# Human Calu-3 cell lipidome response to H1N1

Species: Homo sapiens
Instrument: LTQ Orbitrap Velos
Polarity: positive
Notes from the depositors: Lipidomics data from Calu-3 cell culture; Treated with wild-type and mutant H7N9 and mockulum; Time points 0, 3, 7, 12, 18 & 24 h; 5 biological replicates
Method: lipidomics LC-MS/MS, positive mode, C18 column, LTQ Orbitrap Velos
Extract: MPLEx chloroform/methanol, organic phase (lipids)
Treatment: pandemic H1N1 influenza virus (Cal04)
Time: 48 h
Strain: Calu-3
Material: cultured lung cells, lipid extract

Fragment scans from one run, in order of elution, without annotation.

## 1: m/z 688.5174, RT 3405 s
mz_array: [364.0881, 406.3955, 672.3080, 681.2629, 339.1522, 166.0410, 195.0412, 470.4543, 412.1370]
intensity_array: [1000, 874, 653, 565, 373, 251, 246, 191, 137]

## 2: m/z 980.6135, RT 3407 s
mz_array: [612.3615, 833.6357, 359.3605, 691.1606]
intensity_array: [1000, 899, 341, 259]

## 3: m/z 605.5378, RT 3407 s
mz_array: [95.0842, 109.0996, 121.0993, 135.1147, 97.0998, 93.0686, 107.0840, 123.1150, 111.1152, 96.0875, 149.1300, 136.1181, 122.1027, 110.1029, 98.1031, 265.2484, 605.5349, 137.1302, 163.1455, 247.2382, 111.0789, 94.0720, 150.1334, 151.1458, 108.0874, 153.1249, 266.2519, 112.1185, 165.1610, 124.1185, 97.0634, 99.0789, 248.2408, 91.0530, 139.1099, 164.1489]
intensity_array: [1000, 620, 539, 451, 443, 260, 230, 228, 210, 191, 182, 151, 142, 104, 97, 87, 84, 69, 64, 61, 61, 61, 56, 55, 53, 48, 46, 42, 41, 40, 34, 32, 31, 30, 30, 25]

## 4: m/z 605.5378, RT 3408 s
mz_array: [265.3099, 266.2687, 530.6092, 247.2924, 322.3316, 248.3070, 321.3453, 267.2574, 531.6236, 135.1459, 149.1708, 323.3375, 151.1625, 163.1843, 548.6324, 165.2097, 136.1416, 249.2998, 150.1483, 137.1405, 512.6011, 529.6895, 177.2018, 164.1843, 304.3246, 324.3393, 153.1633, 303.2870]
intensity_array: [1000, 857, 237, 211, 194, 180, 163, 158, 87, 80, 69, 62, 45, 45, 42, 37, 35, 31, 29, 28, 27, 27, 25, 25, 24, 23, 23, 20]

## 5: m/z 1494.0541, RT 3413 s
mz_array: [760.6310, 733.6560, 732.6561, 734.6337, 761.6420, 706.6293, 707.6993, 787.8247, 786.7517, 774.6285, 603.5780, 775.6888, 750.6340, 744.5747, 943.7876, 762.7343, 747.7189, 748.7576, 1435.1709, 944.7743, 746.7184, 1434.2456, 917.8341, 708.7585, 916.7832, 788.7365, 720.8004, 801.7667, 800.7672, 970.6421, 735.7307, 749.8250, 945.6787, 915.8696, 745.7465, 721.7593]
intensity_array: [1000, 833, 791, 679, 582, 213, 193, 191, 182, 178, 138, 133, 127, 123, 122, 115, 107, 99, 86, 80, 71, 66, 47, 47, 40, 36, 34, 33, 30, 29, 28, 27, 24, 24, 23, 23]

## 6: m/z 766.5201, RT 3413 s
mz_array: [723.5359, 625.6163, 707.5740, 184.0100, 724.4341, 668.6674, 163.9564, 603.4679, 643.6151, 583.9999, 377.4440, 586.7933, 484.4570, 641.8830, 749.7368, 482.7720]
intensity_array: [1000, 458, 350, 236, 151, 93, 40, 40, 35, 33, 32, 32, 30, 29, 24, 20]

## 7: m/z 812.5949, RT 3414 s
mz_array: [184.0704, 185.0740, 207.9948, 186.0746, 605.5412, 124.9981]
intensity_array: [1000, 144, 116, 56, 30, 26]

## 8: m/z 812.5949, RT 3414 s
mz_array: [183.9940, 632.6553, 627.6184, 650.6506, 631.7355, 185.0247, 725.5802, 208.0338, 714.6619, 753.6207, 605.6865, 649.5840, 186.0758, 689.4952, 526.3611, 630.6445, 633.6107, 752.5830, 504.1936, 634.5714]
intensity_array: [1000, 377, 264, 192, 146, 143, 141, 122, 114, 89, 78, 78, 55, 30, 25, 24, 23, 23, 21, 21]

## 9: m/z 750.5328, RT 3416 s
mz_array: [387.2839, 359.2528, 364.2560, 184.0704, 392.2867, 119.0839, 93.0686, 95.0843, 91.0530, 266.2802, 131.0837, 133.0992, 361.2685, 105.0684, 121.0994, 107.0841, 294.3112, 145.0990, 117.0682, 129.0528, 147.1147, 159.1144, 109.0997, 135.1148, 201.1607, 173.1298, 171.1143, 157.0987, 203.1765, 185.0741, 129.0680, 161.1302, 97.0635, 143.0833, 390.2714, 185.1296]
intensity_array: [1000, 410, 234, 228, 167, 134, 126, 124, 123, 121, 120, 108, 107, 105, 105, 98, 90, 89, 85, 75, 67, 67, 61, 61, 59, 43, 42, 42, 37, 35, 34, 34, 31, 31, 30, 30]

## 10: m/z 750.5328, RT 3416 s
mz_array: [364.2654, 392.3020, 387.3279, 732.5524, 359.2706, 390.2800, 609.5431, 361.2853, 266.3077]
intensity_array: [1000, 772, 365, 248, 206, 206, 66, 51, 35]

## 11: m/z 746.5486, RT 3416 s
mz_array: [184.0704, 605.5314, 185.0740, 186.0748, 604.5318]
intensity_array: [1000, 181, 133, 37, 20]

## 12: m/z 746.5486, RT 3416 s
mz_array: [605.6134, 184.0390, 604.6284, 603.6118, 185.0325]
intensity_array: [1000, 197, 168, 93, 22]

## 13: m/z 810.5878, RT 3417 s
mz_array: [630.6535, 648.6874, 751.7186, 184.1250, 632.7037, 618.7429, 631.3041, 384.4032, 627.7338]
intensity_array: [1000, 427, 133, 129, 121, 46, 40, 23, 22]

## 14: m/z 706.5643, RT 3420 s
mz_array: [184.0438, 266.3159, 453.5091, 450.7057, 397.1917, 651.3003, 248.7928, 371.4178]
intensity_array: [1000, 849, 359, 287, 186, 81, 73, 52]

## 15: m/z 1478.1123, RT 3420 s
mz_array: [718.6425, 760.6298, 692.6302, 786.6556, 732.7737, 744.7109, 733.6760, 734.7672, 774.7493, 745.6542, 1419.1868, 800.7030, 746.7341, 758.5634, 943.7394, 706.6555, 691.6384, 901.6467, 759.7703, 969.7162, 752.8492, 748.6771, 707.6519, 717.7057, 787.7791, 927.6617, 928.6902, 716.6976, 771.5701, 727.5341, 747.7688, 751.7662, 770.7469, 364.2903]
intensity_array: [1000, 787, 350, 309, 302, 280, 185, 165, 162, 154, 142, 124, 87, 86, 83, 68, 67, 59, 55, 54, 49, 44, 42, 39, 39, 38, 35, 31, 28, 28, 25, 25, 22, 22]

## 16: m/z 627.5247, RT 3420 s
mz_array: [341.3002, 95.0843, 119.0839, 91.0530, 109.0997, 133.0992, 105.0684, 203.1763, 93.0686, 627.5248, 97.0999, 121.0994, 123.1151, 147.1146, 117.0682, 131.0836, 107.0840, 395.3097, 145.0992, 111.1153, 157.0990, 135.1148, 161.1300, 171.1142, 175.1454, 137.1305, 97.0635, 129.0680, 123.0788, 269.2227, 149.1303, 143.0836, 185.1296, 267.2639, 159.1145, 285.2736]
intensity_array: [1000, 557, 402, 369, 316, 304, 295, 252, 218, 202, 171, 165, 165, 148, 140, 139, 132, 120, 87, 84, 80, 73, 71, 71, 66, 62, 60, 59, 51, 47, 46, 45, 44, 43, 39, 35]

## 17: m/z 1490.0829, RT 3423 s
mz_array: [745.6357, 604.6293, 744.6134, 746.6312, 603.7811, 605.5642, 771.7778, 770.7606, 758.7604, 760.7203, 718.6073, 732.6326, 730.6761, 719.6678, 786.6925, 772.6577, 969.7278, 720.6859, 1430.3922, 704.6587, 1349.1112, 784.7484, 734.9547, 759.7114, 1431.3113, 785.7031, 733.5570, 901.6731, 747.8757, 928.7572, 756.7043, 722.6033, 603.0718, 774.7632]
intensity_array: [1000, 861, 847, 542, 529, 484, 315, 243, 196, 194, 161, 143, 122, 120, 116, 106, 63, 61, 51, 50, 49, 47, 37, 35, 35, 34, 32, 31, 23, 23, 22, 21, 21, 21]

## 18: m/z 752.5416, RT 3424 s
mz_array: [363.2840, 388.2871, 389.2898, 387.2842, 95.0842, 93.0686, 91.0529, 360.2557, 119.0839, 133.0990, 267.2834, 390.2710, 184.0703, 109.0996, 131.0836, 107.0839, 365.2598, 121.0993, 292.2944, 364.2536, 105.0686, 359.2528, 361.2598, 266.2791, 97.0998, 145.0987, 117.0680, 129.0527, 147.1143, 295.3143, 366.2599, 611.5294, 122.1029, 392.2849, 146.9794, 132.0868]
intensity_array: [1000, 750, 495, 417, 328, 258, 228, 206, 202, 185, 179, 174, 170, 168, 164, 153, 152, 148, 141, 139, 130, 128, 120, 119, 116, 114, 112, 96, 90, 89, 87, 83, 82, 80, 77, 76]

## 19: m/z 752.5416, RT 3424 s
mz_array: [734.6351, 733.6733, 611.5510, 365.2566, 364.3537, 390.2614, 388.3096, 393.4556, 387.2667, 693.6096, 392.4150, 363.3193, 735.3248, 708.6017, 627.6240, 366.3568, 654.8348, 628.7100, 361.4222, 597.9310, 313.2864, 391.2163, 465.4381, 394.4185, 588.5709, 389.3758, 414.4151, 356.3781, 416.4131, 706.9623, 329.7693, 728.1172, 445.1624, 717.8004, 433.3345, 360.4010]
intensity_array: [1000, 888, 716, 614, 593, 570, 528, 519, 495, 469, 399, 213, 201, 175, 169, 157, 144, 126, 120, 116, 100, 74, 69, 66, 64, 64, 62, 60, 58, 56, 52, 51, 47, 44, 44, 40]

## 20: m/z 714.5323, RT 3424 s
mz_array: [325.2690, 337.2688, 339.2842, 95.0843, 292.2954, 121.0994, 109.0997, 135.1148, 390.2712, 97.0999, 280.2958, 149.1302, 378.2711, 278.2800, 311.2535, 123.1152, 107.0840, 376.2559, 93.0687, 111.1153, 184.0702, 251.2331, 163.1455, 233.2226, 137.1305, 97.0636, 151.1458, 139.1098, 125.0944, 153.1252, 111.0791, 133.0993, 263.2329, 177.1614]
intensity_array: [1000, 441, 438, 214, 188, 156, 151, 149, 138, 130, 101, 92, 73, 71, 69, 66, 63, 63, 54, 54, 53, 44, 43, 42, 38, 37, 35, 32, 31, 30, 29, 24, 23, 22]

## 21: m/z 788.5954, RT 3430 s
mz_array: [183.9910, 184.9941, 186.0002]
intensity_array: [1000, 277, 101]

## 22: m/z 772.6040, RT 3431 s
mz_array: [183.9641, 729.5641, 184.9709, 631.6129, 185.9995, 629.5964, 649.6693, 713.5725, 630.4352, 603.5441]
intensity_array: [1000, 195, 195, 148, 94, 38, 37, 26, 26, 20]

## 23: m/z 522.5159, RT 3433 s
mz_array: [504.4268, 284.3165, 505.2112, 184.1746, 499.1671, 477.1083, 516.6237]
intensity_array: [1000, 414, 197, 109, 71, 62, 43]

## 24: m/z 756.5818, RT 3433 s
mz_array: [184.0122, 633.6317, 611.7097, 697.6431, 756.5811, 729.5898, 184.9457, 573.7847, 631.5295]
intensity_array: [1000, 428, 138, 84, 81, 43, 37, 21, 21]

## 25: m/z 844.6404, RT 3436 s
mz_array: [785.6017, 826.6720, 703.7672, 659.7482, 184.0897, 746.7668, 507.2758, 508.4608, 623.5522, 661.7719, 520.7571, 788.6313, 310.1296, 556.4169, 786.9880, 784.7948, 771.7024, 590.1721, 242.0766]
intensity_array: [1000, 292, 275, 130, 127, 103, 102, 86, 83, 71, 61, 60, 58, 55, 49, 46, 45, 26, 22]

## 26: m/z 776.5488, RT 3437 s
mz_array: [390.3013, 387.2161, 758.7021, 184.1888, 387.8257, 418.3424, 591.2669, 258.1078, 497.3229, 751.4110, 364.3442, 644.6179]
intensity_array: [1000, 783, 233, 197, 153, 149, 140, 116, 97, 94, 69, 51]

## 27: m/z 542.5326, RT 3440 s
mz_array: [524.5225, 285.2941, 286.2972, 267.2838, 284.2904, 257.2631, 266.2807, 268.2869, 506.5121, 256.2595, 303.3049, 258.2665, 304.3075, 522.5156]
intensity_array: [1000, 227, 147, 142, 128, 88, 87, 71, 64, 63, 50, 46, 27, 26]

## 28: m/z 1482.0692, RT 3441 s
mz_array: [184.0702, 1298.0839, 264.2652, 185.0739, 204.0844, 186.0735, 265.2654, 1338.0433, 1307.2767, 349.6899, 1367.7230, 126.0528, 284.0524, 338.3178, 1323.9484, 360.0584, 242.2448, 560.3745, 365.7981, 826.1497, 940.5087, 940.6538, 181.8478, 385.2908, 446.5071, 459.7083, 260.1825, 260.1907]
intensity_array: [1000, 163, 133, 108, 89, 74, 54, 49, 47, 45, 45, 44, 43, 41, 39, 39, 39, 38, 38, 38, 36, 34, 34, 33, 33, 32, 30, 29]

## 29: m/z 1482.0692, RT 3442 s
mz_array: [1117.7645, 1320.9854, 1116.8533, 748.7096, 954.8593, 630.6949, 762.7905, 734.6028, 631.7875, 761.7417, 722.5973, 747.5837, 733.6892, 735.6418, 720.8717, 763.7772, 955.7614, 719.8571, 612.7201, 793.8674, 366.1368, 945.8506, 777.4769, 901.6271, 745.5466, 801.9189, 789.6615, 764.5385, 744.7960, 1146.9586, 956.7118, 425.9499, 661.5984, 1178.0914, 1133.8201, 1465.2408]
intensity_array: [1000, 687, 451, 449, 439, 419, 416, 387, 330, 276, 271, 258, 246, 245, 243, 230, 229, 202, 162, 135, 118, 114, 111, 101, 90, 79, 74, 74, 73, 67, 62, 57, 56, 54, 50, 49]

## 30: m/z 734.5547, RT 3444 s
mz_array: [184.0142, 185.0477, 294.3640, 458.3327, 706.3856, 610.7665, 186.0745]
intensity_array: [1000, 201, 32, 31, 30, 26, 20]

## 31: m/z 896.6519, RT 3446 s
mz_array: [836.5250, 837.7372, 711.5391, 878.6854, 492.3824, 466.5150, 464.4649, 184.0719, 629.7002, 504.5334, 714.0521, 664.6530, 490.3931, 632.5234, 540.3883, 850.8125, 548.5063, 409.2522, 852.5657, 626.4950, 591.7030, 853.6261, 797.9503, 793.6302, 577.5414, 207.9073, 713.3362, 518.6793, 587.6165, 191.1421, 290.0707]
intensity_array: [1000, 406, 283, 283, 257, 229, 227, 224, 205, 186, 167, 163, 157, 153, 131, 131, 125, 119, 116, 108, 105, 93, 79, 74, 69, 67, 60, 50, 45, 44, 41]

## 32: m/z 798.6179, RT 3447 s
mz_array: [183.9981, 739.5901, 185.0139, 755.6123, 186.0054, 798.6132, 738.5928, 615.5486, 675.7496, 657.5955]
intensity_array: [1000, 386, 233, 130, 88, 87, 51, 50, 36, 26]

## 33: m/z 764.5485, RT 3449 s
mz_array: [184.0705, 387.2841, 185.0742, 186.0748, 361.2684, 378.2714, 280.2957, 404.2863, 95.0843, 119.0840, 91.0530, 133.0992, 93.0686, 121.0993, 105.0685, 306.3119, 187.0782, 107.0841, 203.1765, 135.1149, 109.0997, 147.1148, 131.0839, 129.0530, 764.5524, 161.1295, 269.2232, 117.0684, 145.0990, 124.9980]
intensity_array: [1000, 644, 204, 189, 172, 125, 78, 72, 72, 64, 54, 51, 48, 45, 44, 44, 39, 38, 32, 32, 31, 30, 29, 25, 24, 24, 23, 23, 22, 21]

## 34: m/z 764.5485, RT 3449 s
mz_array: [378.2149, 404.2631, 387.2497, 746.6929, 705.5553, 184.0096, 361.3237, 666.7297, 623.5818, 721.6597, 185.0650, 186.2081, 734.8237, 747.6162, 584.5641, 405.1049]
intensity_array: [1000, 797, 438, 317, 187, 165, 131, 85, 65, 60, 51, 39, 32, 31, 29, 24]

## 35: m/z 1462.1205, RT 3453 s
mz_array: [744.6344, 718.6172, 732.6375, 758.6716, 901.6616, 927.7065, 1403.1426, 745.4021, 743.7900]
intensity_array: [1000, 887, 124, 119, 79, 79, 58, 25, 24]

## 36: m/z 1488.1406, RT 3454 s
mz_array: [744.6133, 770.6545, 718.6409, 758.6770, 784.6779, 769.6688, 732.6915, 1429.1941, 927.6597, 768.6428, 603.6310, 901.6420, 719.6548, 953.7930, 745.6183]
intensity_array: [1000, 691, 399, 142, 92, 77, 71, 70, 70, 67, 41, 38, 35, 28, 26]

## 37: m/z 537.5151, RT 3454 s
mz_array: [283.2783, 282.2747, 281.2910, 300.3040, 299.3014, 95.0843, 149.0423, 301.0531, 109.0997, 299.0586]
intensity_array: [1000, 989, 122, 62, 57, 39, 37, 36, 30, 26]

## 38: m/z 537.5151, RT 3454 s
mz_array: [281.2992, 225.2236, 169.2119, 313.2018, 239.2828, 297.3667, 183.1741, 305.0524, 280.0082, 433.5190, 464.0606]
intensity_array: [1000, 323, 243, 129, 123, 110, 101, 94, 93, 53, 42]

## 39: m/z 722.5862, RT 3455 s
mz_array: [184.0706, 185.0741, 186.0748, 124.9980]
intensity_array: [1000, 243, 105, 22]

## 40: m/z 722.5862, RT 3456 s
mz_array: [183.9798, 185.0337, 598.5690, 577.6063, 186.0590, 576.7911, 480.4002, 599.6981, 538.5338, 187.1001, 625.5054, 380.4319]
intensity_array: [1000, 147, 126, 116, 86, 70, 59, 55, 49, 35, 34, 23]
